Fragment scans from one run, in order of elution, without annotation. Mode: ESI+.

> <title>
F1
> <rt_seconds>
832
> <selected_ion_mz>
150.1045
# M/Z | RelativeIntensity
80.9486 | 198
82.9432 | 117
107.0568 | 99
109.0790 | 153
110.0674 | 112
122.0838 | 95
123.0904 | 90
129.9975 | 158
132.0546 | 59
133.0761 | 243
136.0995 | 158
141.0690 | 112
150.1011 | 999

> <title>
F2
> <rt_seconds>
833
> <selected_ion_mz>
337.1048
# M/Z | RelativeIntensity
90.9762 | 117
121.0987 | 124
132.9786 | 86
160.9125 | 132
167.0953 | 198
198.0265 | 74
224.1179 | 74
228.9604 | 93
253.1238 | 117
270.9503 | 51
291.1034 | 86
335.1567 | 70
335.2975 | 167
337.1084 | 999

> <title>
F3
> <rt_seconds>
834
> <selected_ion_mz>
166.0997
# M/Z | RelativeIntensity
80.9503 | 80
82.9459 | 77
107.0601 | 61
122.0979 | 53
124.0892 | 753
125.0637 | 55
126.0710 | 55
137.1093 | 144
148.0875 | 113
149.0685 | 100
149.1244 | 72
166.1007 | 999

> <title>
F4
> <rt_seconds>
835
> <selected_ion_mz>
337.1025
# M/Z | RelativeIntensity
80.9468 | 83
82.9440 | 52
126.0768 | 62
132.9837 | 45
145.0679 | 76
162.9020 | 80
174.9586 | 90
209.0206 | 66
237.2231 | 83
243.0858 | 101
243.9683 | 80
275.1299 | 73
279.1212 | 62
296.3326 | 66
310.0764 | 73
335.1439 | 87
335.2402 | 114
337.1015 | 999

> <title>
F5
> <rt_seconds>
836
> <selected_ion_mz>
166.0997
# M/Z | RelativeIntensity
83.0608 | 434
84.0433 | 270
123.0787 | 188
124.0879 | 426
125.0974 | 344
126.0140 | 172
126.0825 | 295
126.1049 | 172
126.1312 | 229
137.0846 | 213
147.0974 | 180
148.0751 | 156
149.0745 | 147
150.0563 | 213
166.0975 | 999

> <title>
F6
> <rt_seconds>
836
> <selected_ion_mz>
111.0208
# M/Z | RelativeIntensity
88.0051 | 234
97.0099 | 999
98.0101 | 701
101.0094 | 113
102.9928 | 73
106.0142 | 838
107.0107 | 185
109.0191 | 185
111.0239 | 97

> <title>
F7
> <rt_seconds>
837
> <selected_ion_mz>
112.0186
# M/Z | RelativeIntensity
83.9951 | 53
84.9974 | 60
85.0379 | 60
88.0055 | 230
89.0012 | 82
97.0105 | 999
97.9914 | 75
98.0089 | 210
99.0075 | 70
100.0130 | 60
102.0280 | 44
106.0157 | 450
107.0100 | 307
109.0179 | 150
110.0161 | 285

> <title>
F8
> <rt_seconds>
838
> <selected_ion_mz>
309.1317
# M/Z | RelativeIntensity
90.9784 | 151
107.9665 | 89
111.1152 | 86
115.9651 | 106
158.0435 | 79
182.1608 | 106
191.0923 | 100
217.1516 | 86
242.8501 | 155
243.9065 | 69
263.8705 | 62
268.3002 | 58
307.1023 | 72
309.1339 | 999

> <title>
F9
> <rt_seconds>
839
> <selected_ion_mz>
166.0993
# M/Z | RelativeIntensity
80.9472 | 64
97.0605 | 64
109.0723 | 35
119.9652 | 64
124.0842 | 378
125.0838 | 176
126.0586 | 77
139.0998 | 106
148.0825 | 125
149.0768 | 58
151.0371 | 109
166.1022 | 999

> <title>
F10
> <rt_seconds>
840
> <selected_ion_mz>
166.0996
# M/Z | RelativeIntensity
82.0625 | 66
83.0607 | 128
122.0733 | 58
123.0742 | 44
123.0900 | 42
124.0830 | 142
125.0882 | 106
126.0921 | 54
136.1051 | 64
139.9836 | 42
150.0773 | 48
166.0990 | 999

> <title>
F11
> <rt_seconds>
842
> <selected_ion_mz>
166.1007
# M/Z | RelativeIntensity
80.9474 | 54
96.9216 | 57
124.0379 | 89
124.0860 | 527
125.0689 | 51
148.0916 | 102
166.0999 | 999

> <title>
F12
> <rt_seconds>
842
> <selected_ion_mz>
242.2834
# M/Z | RelativeIntensity
80.9493 | 485
107.9713 | 999
116.9707 | 885
135.1015 | 514
175.9596 | 885
189.0508 | 628
197.9881 | 314
203.1180 | 799
214.1230 | 657
217.9925 | 571
219.0054 | 856

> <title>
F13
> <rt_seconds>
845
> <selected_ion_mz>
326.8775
# M/Z | RelativeIntensity
90.9773 | 554
158.9641 | 999
172.9960 | 62
176.9748 | 173
190.9042 | 161
201.0433 | 64
228.8979 | 154
236.9049 | 64
251.9154 | 88
261.8943 | 421
263.8839 | 73
279.9063 | 201
281.8994 | 78
283.3187 | 71
285.1152 | 208
295.1329 | 109
302.9273 | 90
309.1549 | 64

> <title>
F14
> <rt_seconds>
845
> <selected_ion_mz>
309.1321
# M/Z | RelativeIntensity
80.9527 | 108
83.0854 | 66
90.9793 | 158
184.8963 | 116
195.1010 | 79
213.0915 | 108
242.8551 | 290
243.9371 | 46
264.1278 | 108
267.1001 | 87
267.2350 | 83
269.1574 | 54
290.9666 | 70
307.2116 | 141
309.1299 | 999

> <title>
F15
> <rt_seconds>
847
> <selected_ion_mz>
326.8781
# M/Z | RelativeIntensity
90.9772 | 836
158.9640 | 999
173.0602 | 107
195.0761 | 111
208.9756 | 141
213.0595 | 141
221.0718 | 107
228.8932 | 154
241.0576 | 167
242.9361 | 171
261.8949 | 296
262.9041 | 146
269.0092 | 129
276.9729 | 107
279.9109 | 240
282.9088 | 111
302.9961 | 124
325.2827 | 171

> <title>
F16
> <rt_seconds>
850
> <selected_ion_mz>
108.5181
# M/Z | RelativeIntensity
97.0136 | 999
98.9482 | 766

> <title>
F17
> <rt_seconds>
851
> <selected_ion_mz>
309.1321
# M/Z | RelativeIntensity
80.9477 | 68
82.9449 | 87
107.9692 | 57
138.9064 | 162
174.0813 | 87
197.2126 | 173
219.1041 | 79
228.8744 | 68
240.9448 | 68
241.0268 | 90
253.2073 | 57
270.0026 | 53
288.8605 | 64
307.1924 | 64
309.1357 | 999

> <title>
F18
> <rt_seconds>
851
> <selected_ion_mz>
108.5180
# M/Z | RelativeIntensity
99.5100 | 964
108.5145 | 999

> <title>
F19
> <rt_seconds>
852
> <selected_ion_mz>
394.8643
# M/Z | RelativeIntensity
80.9499 | 132
90.9778 | 603
124.0061 | 120
158.9646 | 767
184.8923 | 84
189.0072 | 96
190.9698 | 96
222.9002 | 112
226.9521 | 999
227.1040 | 152
279.1548 | 88
353.9066 | 84
354.9104 | 96
357.0429 | 92
377.1027 | 84
380.3039 | 88
389.4664 | 84
393.2048 | 332

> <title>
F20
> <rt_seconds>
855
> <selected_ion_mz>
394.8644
# M/Z | RelativeIntensity
90.9736 | 270
91.9789 | 209
146.9166 | 98
150.9995 | 98
158.9646 | 492
159.9627 | 149
162.0109 | 107
179.0712 | 130
182.8945 | 98
213.0241 | 135
226.9199 | 181
226.9561 | 999
275.2002 | 112
284.8062 | 98
308.0149 | 98
346.7889 | 107
377.2888 | 121
393.2177 | 274

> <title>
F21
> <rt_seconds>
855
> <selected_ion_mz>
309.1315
# M/Z | RelativeIntensity
80.9480 | 99
90.9780 | 190
91.0536 | 151
107.9671 | 107
142.9020 | 131
158.9612 | 99
224.1128 | 79
226.9483 | 99
240.9003 | 99
249.1136 | 103
253.9767 | 99
268.0343 | 75
269.1344 | 71
307.1682 | 91
307.2824 | 71
309.1277 | 999

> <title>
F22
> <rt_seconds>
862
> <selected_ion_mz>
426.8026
# M/Z | RelativeIntensity
80.9485 | 254
90.9761 | 999
158.9568 | 105
190.9076 | 145
201.0956 | 110
205.0504 | 118
216.9346 | 153
242.8419 | 105
258.8699 | 110
258.8924 | 197
258.9692 | 123
267.1087 | 114
274.1707 | 136
312.8325 | 105
362.9306 | 184
385.1641 | 105
418.2377 | 232
425.2971 | 136

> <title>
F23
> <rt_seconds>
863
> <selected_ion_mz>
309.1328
# M/Z | RelativeIntensity
90.9770 | 229
107.9672 | 107
191.0268 | 94
194.1537 | 103
212.0513 | 58
216.0102 | 116
222.9799 | 54
243.0979 | 175
262.8637 | 143
267.2915 | 125
268.2754 | 143
283.3462 | 63
309.1322 | 999

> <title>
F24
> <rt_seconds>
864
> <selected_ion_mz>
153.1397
# M/Z | RelativeIntensity
84.9074 | 58
110.0702 | 90
112.1153 | 84
134.0684 | 93
153.1411 | 999

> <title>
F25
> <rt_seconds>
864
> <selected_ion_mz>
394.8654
# M/Z | RelativeIntensity
80.9498 | 110
90.9761 | 234
120.9887 | 105
158.9645 | 999
161.0234 | 172
170.0376 | 120
190.9063 | 249
191.0295 | 105
203.1139 | 129
226.9524 | 579
227.9143 | 120
228.8675 | 148
236.9883 | 105
256.9513 | 105
258.8701 | 100
266.9811 | 115
393.1546 | 105
393.2130 | 469

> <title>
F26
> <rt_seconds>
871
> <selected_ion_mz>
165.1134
# M/Z | RelativeIntensity
83.0573 | 70
109.0788 | 78
122.0847 | 55
123.0903 | 68
124.0883 | 260
125.0864 | 94
125.9257 | 44
129.9679 | 52
147.0891 | 68
148.0850 | 94
165.1108 | 999

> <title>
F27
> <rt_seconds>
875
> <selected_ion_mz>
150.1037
# M/Z | RelativeIntensity
82.9457 | 43
109.0698 | 43
123.0919 | 53
125.1068 | 40
133.0659 | 50
134.0758 | 119
150.1048 | 999

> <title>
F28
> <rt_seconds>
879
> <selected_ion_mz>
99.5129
# M/Z | RelativeIntensity
79.0055 | 47
88.0051 | 326
97.0088 | 999
98.0073 | 135

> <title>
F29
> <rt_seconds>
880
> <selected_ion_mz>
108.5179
# M/Z | RelativeIntensity
86.0071 | 58
87.0037 | 256
95.0324 | 42
95.9883 | 67
96.0098 | 180
97.0105 | 220
98.0141 | 999
106.0152 | 88

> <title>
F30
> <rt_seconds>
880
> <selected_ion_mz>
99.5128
# M/Z | RelativeIntensity
79.0010 | 112
87.0037 | 73
88.0043 | 264
89.0014 | 68
96.0110 | 82
97.0094 | 999
98.0078 | 211

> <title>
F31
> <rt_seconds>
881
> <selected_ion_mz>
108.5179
# M/Z | RelativeIntensity
77.0053 | 54
82.9966 | 49
86.0047 | 93
87.0051 | 694
87.0970 | 62
88.0247 | 51
95.0106 | 124
95.0306 | 106
95.9513 | 49
96.0092 | 682
97.0075 | 180
98.0128 | 999
99.0125 | 100
100.0141 | 70
105.0133 | 93
106.0124 | 113

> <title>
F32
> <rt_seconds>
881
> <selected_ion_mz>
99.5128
# M/Z | RelativeIntensity
78.9991 | 43
87.0044 | 145
88.0044 | 271
88.0214 | 56
89.0026 | 96
96.0082 | 96
97.0104 | 999
98.0077 | 189

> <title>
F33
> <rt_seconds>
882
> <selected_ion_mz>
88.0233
# M/Z | RelativeIntensity
74.9379 | 379
77.9973 | 360
86.0072 | 999

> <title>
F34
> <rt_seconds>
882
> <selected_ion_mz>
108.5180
# M/Z | RelativeIntensity
86.0066 | 125
87.0048 | 999
95.0319 | 62
96.0094 | 908
98.0142 | 199
105.0136 | 82

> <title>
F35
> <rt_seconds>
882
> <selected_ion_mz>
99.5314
# M/Z | RelativeIntensity
78.9988 | 68
79.0182 | 82
87.0044 | 384
87.0995 | 52
88.0046 | 280
88.0224 | 127
90.9442 | 60
92.9463 | 57
96.0098 | 226
96.0858 | 44
97.0103 | 999
98.0074 | 139

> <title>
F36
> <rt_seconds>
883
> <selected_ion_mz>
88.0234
# M/Z | RelativeIntensity
77.0025 | 397
77.9992 | 424
86.0053 | 999
88.0220 | 479

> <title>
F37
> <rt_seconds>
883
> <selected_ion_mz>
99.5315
# M/Z | RelativeIntensity
77.9999 | 78
87.0042 | 753
88.0042 | 225
88.0227 | 431
90.9478 | 132
91.0264 | 46
96.0087 | 692
97.0100 | 999
97.0273 | 309
98.0313 | 58

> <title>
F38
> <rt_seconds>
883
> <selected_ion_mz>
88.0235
# M/Z | RelativeIntensity
77.9984 | 999
85.9921 | 305
86.0050 | 638

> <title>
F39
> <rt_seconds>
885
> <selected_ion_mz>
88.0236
# M/Z | RelativeIntensity
77.0005 | 149
78.0003 | 340
86.0065 | 999

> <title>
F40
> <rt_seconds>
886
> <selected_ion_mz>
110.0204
# M/Z | RelativeIntensity
77.9981 | 44
86.0063 | 65
87.0044 | 999
95.0116 | 77
96.0096 | 776
97.0093 | 67
98.0150 | 82
99.0135 | 263
105.0149 | 104
110.0197 | 87

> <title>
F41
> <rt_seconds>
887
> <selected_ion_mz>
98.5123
# M/Z | RelativeIntensity
87.0042 | 999
90.9452 | 41
95.0126 | 76
96.0097 | 903
97.0093 | 45

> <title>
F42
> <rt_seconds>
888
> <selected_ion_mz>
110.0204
# M/Z | RelativeIntensity
77.9990 | 70
86.0070 | 69
87.0042 | 999
96.0095 | 706
99.0139 | 250
105.0154 | 75
108.0183 | 42
110.0212 | 84

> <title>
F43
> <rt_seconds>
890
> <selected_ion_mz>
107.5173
# M/Z | RelativeIntensity
86.0064 | 999
87.0054 | 353
90.9469 | 172
95.0101 | 585
95.1199 | 141
96.0107 | 535
98.0135 | 343
104.0341 | 262

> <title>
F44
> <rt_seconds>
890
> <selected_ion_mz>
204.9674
# M/Z | RelativeIntensity
114.9734 | 370
125.0082 | 126
125.9833 | 148
128.9502 | 252
142.9633 | 115
148.0419 | 111
157.9962 | 118
160.0208 | 185
163.9472 | 144
170.0454 | 211
176.0252 | 122
181.9564 | 170
185.0628 | 159
186.9580 | 266
190.0413 | 130
192.0376 | 999
200.0843 | 122
204.9698 | 429

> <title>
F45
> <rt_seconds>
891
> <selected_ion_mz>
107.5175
# M/Z | RelativeIntensity
78.9943 | 202
86.0070 | 999
88.0240 | 369
94.9907 | 464
95.0111 | 928
97.0082 | 285
99.1011 | 131
104.0376 | 452

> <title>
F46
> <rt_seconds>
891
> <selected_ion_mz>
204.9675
# M/Z | RelativeIntensity
82.0114 | 91
116.0577 | 108
118.9815 | 105
123.9458 | 94
143.9926 | 199
146.9637 | 213
159.0043 | 108
168.0233 | 122
170.0425 | 115
171.0484 | 108
172.0292 | 101
181.9533 | 157
185.0611 | 286
187.0947 | 112
189.9603 | 143
192.0405 | 999
196.2113 | 175
202.0641 | 136

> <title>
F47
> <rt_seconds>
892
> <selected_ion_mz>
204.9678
# M/Z | RelativeIntensity
114.9709 | 306
122.1021 | 116
128.9461 | 201
130.9937 | 123
131.9758 | 112
134.9435 | 127
146.9620 | 142
160.0171 | 343
169.0569 | 130
172.0291 | 354
180.9643 | 116
181.9510 | 220
185.0618 | 544
190.0685 | 112
192.0394 | 999
195.9922 | 123
202.9406 | 130
204.9648 | 164

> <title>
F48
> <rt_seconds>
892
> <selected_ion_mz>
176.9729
# M/Z | RelativeIntensity
84.9626 | 132
102.9742 | 117
113.9245 | 122
117.9331 | 136
128.9503 | 288
131.9691 | 122
135.9461 | 409
141.9627 | 141
146.9710 | 210
147.9879 | 136
148.0496 | 146
153.9668 | 127
156.9653 | 146
158.9637 | 497
159.9644 | 171
162.9747 | 190
172.9514 | 146
176.9728 | 999

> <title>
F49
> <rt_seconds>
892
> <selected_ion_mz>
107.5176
# M/Z | RelativeIntensity
86.0061 | 866
86.9932 | 214
95.0113 | 999
96.0085 | 184

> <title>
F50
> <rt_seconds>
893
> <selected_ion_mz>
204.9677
# M/Z | RelativeIntensity
84.9597 | 93
114.9715 | 288
127.0536 | 68
128.9527 | 116
146.9628 | 81
147.9889 | 77
160.0185 | 118
169.0220 | 102
172.0282 | 319
176.9743 | 100
183.0313 | 118
185.0587 | 129
186.0657 | 180
192.0390 | 999
193.0376 | 108
193.0585 | 108
201.0567 | 83
204.9678 | 95

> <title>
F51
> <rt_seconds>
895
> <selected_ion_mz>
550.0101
# M/Z | RelativeIntensity
115.9617 | 106
133.9696 | 220
151.9770 | 52
229.0814 | 50
247.9340 | 56
321.9320 | 108
429.7568 | 45
519.0219 | 41
525.9896 | 152
526.9948 | 999
527.4347 | 45
527.4947 | 303
527.9946 | 104
536.9954 | 61
538.4983 | 105
545.9646 | 58

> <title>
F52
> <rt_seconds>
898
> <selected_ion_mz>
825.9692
# M/Z | RelativeIntensity
124.0411 | 47
263.9042 | 123
266.8827 | 47
337.8995 | 74
340.9146 | 42
357.9043 | 75
358.8983 | 57
376.9724 | 59
449.9070 | 50
561.9255 | 98
565.9561 | 43
581.9303 | 190
687.6219 | 46
693.9508 | 76
693.9970 | 61
711.9551 | 44
823.0237 | 62
825.9648 | 999

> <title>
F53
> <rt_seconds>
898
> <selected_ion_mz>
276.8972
# M/Z | RelativeIntensity
168.9257 | 281
169.9349 | 178
169.9567 | 236
174.9891 | 165
178.9219 | 348
180.9285 | 147
183.9365 | 161
185.9249 | 205
186.9462 | 210
201.9216 | 147
212.9491 | 170
213.9237 | 999
229.9395 | 120
231.9323 | 446
234.9518 | 201
235.9046 | 187
236.9412 | 397
255.9548 | 125

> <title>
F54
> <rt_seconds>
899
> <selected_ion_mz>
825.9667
# M/Z | RelativeIntensity
90.0176 | 39
189.9422 | 38
263.9084 | 84
299.9344 | 39
319.9342 | 55
337.8982 | 54
339.8960 | 38
449.9168 | 46
474.9238 | 64
488.9044 | 41
579.9382 | 41
581.9300 | 158
583.9381 | 98
645.2631 | 53
659.2574 | 39
693.9540 | 139
695.9427 | 55
825.9660 | 999

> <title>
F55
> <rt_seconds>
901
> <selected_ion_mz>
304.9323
# M/Z | RelativeIntensity
109.8722 | 75
113.9690 | 100
177.8813 | 146
197.8902 | 89
208.8828 | 182
230.9236 | 89
245.8962 | 86
253.8857 | 460
261.9154 | 111
263.9081 | 999
264.9182 | 128
276.9019 | 86
280.8745 | 136
281.9212 | 168
286.8776 | 82
286.9307 | 100
288.8783 | 82
300.8696 | 89

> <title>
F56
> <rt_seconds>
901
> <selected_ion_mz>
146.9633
# M/Z | RelativeIntensity
79.0408 | 227
81.0040 | 105
94.9438 | 148
97.0087 | 144
99.0043 | 183
104.0063 | 131
105.0452 | 92
113.9646 | 284
118.9437 | 105
119.9575 | 96
121.9660 | 301
122.0192 | 999
124.0080 | 126
128.9513 | 319
130.9674 | 83
131.9781 | 92
140.0273 | 74
146.9647 | 83

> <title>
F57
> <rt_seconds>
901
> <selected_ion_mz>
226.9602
# M/Z | RelativeIntensity
90.9475 | 179
91.0568 | 173
114.9729 | 358
128.9494 | 179
136.9553 | 384
140.9983 | 167
144.0573 | 243
145.9273 | 156
146.9666 | 162
163.9388 | 344
174.9843 | 188
175.0432 | 208
181.9520 | 947
184.9666 | 243
186.9561 | 999
187.0420 | 199
204.9699 | 393
213.0573 | 182

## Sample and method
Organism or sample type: Citrus sinensis
MS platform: maXis 4G
Preparation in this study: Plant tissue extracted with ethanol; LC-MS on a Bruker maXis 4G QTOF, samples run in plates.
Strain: Hamlin
Health: Survivor
Hlb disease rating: 1.5
Genotype: rootstock: Swingle
Material: Budwood
Project: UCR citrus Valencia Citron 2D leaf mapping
